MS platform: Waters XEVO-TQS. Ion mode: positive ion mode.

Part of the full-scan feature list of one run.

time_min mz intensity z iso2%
3.24 535.501 1.5e7 - -
3.24 485.700 1.4e7 - -
3.26 686.499 2.8e7 - -
3.26 609.433 2.7e7 - -
3.26 611.993 2.6e7 - -
3.26 611.225 2.4e7 - -
3.26 686.563 2.3e7 - -
3.26 687.011 2.3e7 - -
3.26 611.801 2.2e7 - -
3.26 611.289 2.2e7 - -
3.26 611.417 2.1e7 - -
3.26 536.013 2.1e7 - -
3.26 687.203 2.0e7 - -
3.26 831.346 2.0e7 - -
3.26 535.821 2.0e7 - -
3.26 609.369 1.9e7 - -
3.26 536.141 1.9e7 - -
3.26 612.441 1.7e7 - -
3.26 687.459 1.3e7 - -
3.28 611.097 2.9e7 - -
3.28 610.905 2.9e7 - -
3.28 611.033 2.8e7 - -
3.28 610.713 2.8e7 - -
3.28 610.521 2.7e7 - -
3.28 760.875 2.7e7 - -
3.28 612.057 2.5e7 - -
3.28 612.121 2.5e7 - -
3.28 611.737 2.5e7 - -
3.28 611.673 2.3e7 - -
3.28 686.883 2.3e7 - -
3.28 611.609 2.1e7 - -
3.28 612.249 2.1e7 - -
3.28 535.949 2.0e7 - -
3.28 535.757 2.0e7 - -
3.28 761.451 1.7e7 - -
3.28 612.377 1.7e7 - -
3.28 498.247 1.3e7 - -
3.29 610.585 2.9e7 - -
3.29 610.841 2.8e7 - -
3.29 535.885 2.0e7 - -
3.29 536.077 1.9e7 - -
3.29 535.693 1.8e7 - -
3.29 535.565 1.7e7 - -
3.29 536.205 1.7e7 - -
3.29 536.269 1.6e7 - -
3.31 611.545 2.0e7 - -
3.31 535.629 1.9e7 - -
3.33 611.481 2.1e7 - -
3.35 611.929 2.5e7 - -
3.35 460.480 1.4e7 - -
3.35 457.663 1.1e7 - -
3.37 612.185 2.1e7 - -
3.37 542.606 1.2e7 - -
3.40 178.550 1.7e7 - -
3.42 516.682 1.5e7 - -
3.42 516.746 1.3e7 - -
3.46 799.599 1.3e7 - -
3.46 799.983 1.2e7 - -
3.48 349.095 1.4e7 - -
3.48 129.125 1.2e7 - -
3.48 799.727 1.1e7 - -
3.48 128.741 9.2e6 - -
3.49 570.003 1.2e7 - -
3.49 761.067 1.0e7 - -
3.51 326.433 1.0e7 - -
3.51 393.265 9.1e6 - -
3.53 457.663 1.4e7 - -
3.53 799.471 1.3e7 - -
3.53 362.858 9.7e6 - -
3.55 832.434 1.1e7 - -
3.55 831.730 1.1e7 - -
3.55 415.094 9.9e6 - -
3.57 760.683 1.2e7 - -
3.57 686.755 1.1e7 - -
3.59 402.035 1.3e7 - -
3.59 349.351 1.2e7 - -
3.59 832.050 1.2e7 - -
3.59 392.945 9.5e6 - -
3.60 240.586 1.4e7 - -
3.60 831.986 1.2e7 - -
3.60 799.855 1.2e7 - -
3.60 760.875 9.9e6 - -
3.60 831.602 9.8e6 - -
3.64 144.619 1.1e7 - -
3.64 760.619 1.1e7 - -
3.66 832.242 1.1e7 - -
3.69 402.483 1.1e7 - -
3.71 344.870 1.2e7 - -
3.71 344.806 1.0e7 - -
3.73 799.663 1.1e7 - -
3.75 362.794 1.3e7 - -
3.75 326.561 1.2e7 - -
3.75 831.666 1.1e7 - -
3.79 757.355 1.1e7 - -
3.80 393.137 1.0e7 - -
3.80 358.505 9.8e6 - -
3.82 687.011 1.0e7 - -
3.84 349.159 1.3e7 - -
3.84 460.608 1.1e7 - -
3.84 799.919 1.1e7 - -
3.86 415.094 1.2e7 - -
3.86 402.035 9.6e6 - -
3.88 140.393 1.8e7 - -
3.88 415.222 1.1e7 - -
3.88 798.383 1.1e7 - -
3.88 401.907 1.0e7 - -
3.89 760.555 1.1e7 - -
3.89 831.986 1.1e7 - -
3.89 760.619 1.0e7 - -
3.89 800.111 1.0e7 - -
3.91 356.713 1.1e7 - -
3.91 760.875 1.0e7 - -
3.99 344.486 1.3e7 - -
4.00 181.367 1.8e7 - -
4.00 799.407 1.4e7 - -
4.00 349.351 1.2e7 - -
4.00 460.608 1.0e7 - -
4.02 402.035 1.1e7 - -
4.02 542.030 1.0e7 - -
4.04 542.542 1.3e7 - -
4.04 326.498 1.1e7 - -
4.04 402.291 1.0e7 - -
4.11 262.736 2.8e7 - -
4.11 180.535 2.4e7 - -
4.11 263.248 1.9e7 - -
4.11 356.777 1.4e7 - -
4.11 348.775 1.4e7 - -
4.11 262.416 1.3e7 - -
4.13 262.864 2.9e7 - -
4.13 262.672 2.7e7 - -
4.13 357.033 1.4e7 - -
4.15 263.120 2.7e7 - -
4.15 262.608 2.4e7 - -
4.15 344.934 2.0e7 - -
4.15 345.190 1.8e7 - -
4.15 145.131 1.6e7 - -
4.15 344.486 1.6e7 - -
4.15 263.312 1.3e7 - -
4.15 357.097 1.2e7 - -
4.15 348.839 1.2e7 - -
4.17 262.544 2.3e7 - -
4.17 145.067 1.7e7 - -
4.17 344.742 1.7e7 - -
4.17 269.010 1.6e7 - -
4.17 268.818 1.6e7 - -
4.17 144.683 1.5e7 - -
4.17 162.161 1.0e7 - -
4.19 262.992 2.7e7 - -
4.19 129.125 2.6e7 - -
4.19 128.997 2.6e7 - -
4.19 263.184 2.6e7 - -
4.19 128.805 2.5e7 - -
4.19 128.741 2.5e7 - -
4.19 129.061 2.3e7 - -
4.19 344.806 2.1e7 - -
4.19 344.998 2.0e7 - -
4.19 344.870 1.9e7 - -
4.19 344.614 1.9e7 - -
4.19 345.062 1.8e7 - -
4.19 144.811 1.7e7 - -
4.19 268.882 1.7e7 - -
4.19 144.875 1.7e7 - -
4.19 144.619 1.6e7 - -
4.19 269.138 1.6e7 - -
4.19 129.253 1.6e7 - -
4.19 268.562 1.6e7 - -
4.19 145.195 1.6e7 - -
4.19 344.550 1.6e7 - -
4.19 268.690 1.6e7 - -
4.19 268.754 1.5e7 - -
4.19 269.202 1.4e7 - -
4.19 359.018 1.3e7 - -
4.19 345.254 1.2e7 - -
4.19 502.919 1.2e7 - -
4.19 144.555 1.2e7 - -
4.19 415.030 1.1e7 - -
4.19 570.195 1.1e7 - -
4.20 128.869 2.7e7 - -
4.20 129.189 2.3e7 - -
4.20 128.677 2.2e7 - -
4.20 262.480 2.1e7 - -
4.20 144.939 1.9e7 - -
4.20 145.003 1.9e7 - -
4.20 128.613 1.9e7 - -
4.20 268.626 1.8e7 - -
4.20 344.678 1.8e7 - -
4.20 345.126 1.7e7 - -
4.20 268.946 1.7e7 - -
4.20 268.498 1.6e7 - -
4.20 269.074 1.6e7 - -
4.20 128.485 1.6e7 - -
4.20 179.382 1.2e7 - -
4.22 128.549 1.9e7 - -
4.22 344.422 1.4e7 - -
4.22 180.471 1.4e7 - -
4.22 760.619 1.2e7 - -
4.22 415.286 1.1e7 - -
4.22 358.313 1.0e7 - -
4.24 359.082 1.4e7 - -
4.28 542.030 1.3e7 - -
